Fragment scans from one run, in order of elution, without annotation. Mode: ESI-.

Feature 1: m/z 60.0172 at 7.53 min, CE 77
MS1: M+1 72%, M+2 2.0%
mass intensity
60.0173 100

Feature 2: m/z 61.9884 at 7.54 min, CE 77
mass intensity
45.9935 7
61.9884 100

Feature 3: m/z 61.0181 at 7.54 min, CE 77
mass intensity
61.0182 100

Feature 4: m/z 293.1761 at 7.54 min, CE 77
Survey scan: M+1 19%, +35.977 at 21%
mass intensity
71.0141 8
186.1242 3
192.1163 9
193.1594 4
220.1468 48
221.1551 100
221.1827 6
236.1057 58
274.8814 12

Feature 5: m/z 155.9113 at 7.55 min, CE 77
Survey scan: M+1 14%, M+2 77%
mass intensity
49.9954 4
61.9885 100
155.9112 36

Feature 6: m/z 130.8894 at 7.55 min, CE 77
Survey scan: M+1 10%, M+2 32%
mass intensity
87.0453 6
130.8895 100

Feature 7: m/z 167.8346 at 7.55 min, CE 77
mass intensity
59.3445 4
60.4360 4
67.0943 4
94.2623 5
132.8681 18
167.8347 100

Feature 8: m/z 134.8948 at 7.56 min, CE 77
mass intensity
65.9590 1
92.0255 4
99.9259 13
134.8949 100

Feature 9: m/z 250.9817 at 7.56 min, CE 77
mass intensity
53.2979 64
60.5821 51
63.9089 81
152.0069 73
192.6459 58
196.9947 100

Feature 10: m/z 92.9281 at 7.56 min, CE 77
mass intensity
41.0441 3
41.8562 3
92.9281 100

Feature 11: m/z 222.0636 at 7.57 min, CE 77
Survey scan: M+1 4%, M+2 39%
mass intensity
61.3727 78
83.8511 78
95.3226 83
120.2962 90
185.9821 100

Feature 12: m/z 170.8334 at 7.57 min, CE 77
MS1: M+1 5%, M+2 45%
mass intensity
52.0091 1
115.8862 1
156.8292 1
170.8335 100

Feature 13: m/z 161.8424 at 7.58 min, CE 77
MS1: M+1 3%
mass intensity
61.9885 12
74.9866 12
161.8423 100

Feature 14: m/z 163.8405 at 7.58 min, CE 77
mass intensity
147.0460 2
160.9957 1
163.8406 100

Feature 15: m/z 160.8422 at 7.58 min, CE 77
mass intensity
53.8072 2
60.6756 2
79.5054 1
160.8425 100

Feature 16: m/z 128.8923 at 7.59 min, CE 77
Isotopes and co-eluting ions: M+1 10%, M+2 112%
mass intensity
50.9667 1
85.0297 1
128.8923 100

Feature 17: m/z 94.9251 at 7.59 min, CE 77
mass intensity
44.4124 4
69.4657 4
76.9702 8
94.9252 100

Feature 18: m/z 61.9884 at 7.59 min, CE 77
mass intensity
45.9935 7
61.9885 100

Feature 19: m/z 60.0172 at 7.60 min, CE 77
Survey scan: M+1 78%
mass intensity
60.0173 100

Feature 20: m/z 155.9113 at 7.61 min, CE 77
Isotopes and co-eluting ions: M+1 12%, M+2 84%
mass intensity
45.9935 4
61.9885 100
155.9114 34

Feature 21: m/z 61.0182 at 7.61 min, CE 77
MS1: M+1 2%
mass intensity
45.9191 1
61.0182 100

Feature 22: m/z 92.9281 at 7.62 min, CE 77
mass intensity
55.1232 3
56.4016 3
56.7432 3
71.5560 3
92.9282 100

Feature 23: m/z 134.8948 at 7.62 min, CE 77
mass intensity
65.0145 1
74.0739 1
92.0256 4
99.9260 14
134.8949 100

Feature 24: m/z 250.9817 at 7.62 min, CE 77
mass intensity
53.5740 84
60.3733 91
109.2076 100
196.9962 81

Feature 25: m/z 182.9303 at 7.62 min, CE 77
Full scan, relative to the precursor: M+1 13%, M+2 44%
mass intensity
45.9937 2
61.9885 100
182.9303 19

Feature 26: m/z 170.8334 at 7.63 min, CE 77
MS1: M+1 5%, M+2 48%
mass intensity
111.8969 1
128.9009 1
170.8335 100

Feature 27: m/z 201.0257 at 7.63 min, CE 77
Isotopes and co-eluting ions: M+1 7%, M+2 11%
mass intensity
59.0139 100
139.1136 3
155.9335 3
157.0363 6
201.0258 6

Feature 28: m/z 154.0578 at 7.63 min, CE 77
mass intensity
47.9996 100
88.9497 5
154.0606 13

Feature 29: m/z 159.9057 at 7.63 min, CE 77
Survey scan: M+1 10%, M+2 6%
mass intensity
45.9935 4
61.9885 100
159.9057 40

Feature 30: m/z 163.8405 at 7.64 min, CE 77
mass intensity
54.0270 1
115.9723 2
163.8404 100

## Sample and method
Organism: Escherichia coli
MS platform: Thermo Orbitrap Exploris 240
Run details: time: 0 h; dose: 4x MIC; material: bacterial cell pellet; strain: clinical isolate
Title: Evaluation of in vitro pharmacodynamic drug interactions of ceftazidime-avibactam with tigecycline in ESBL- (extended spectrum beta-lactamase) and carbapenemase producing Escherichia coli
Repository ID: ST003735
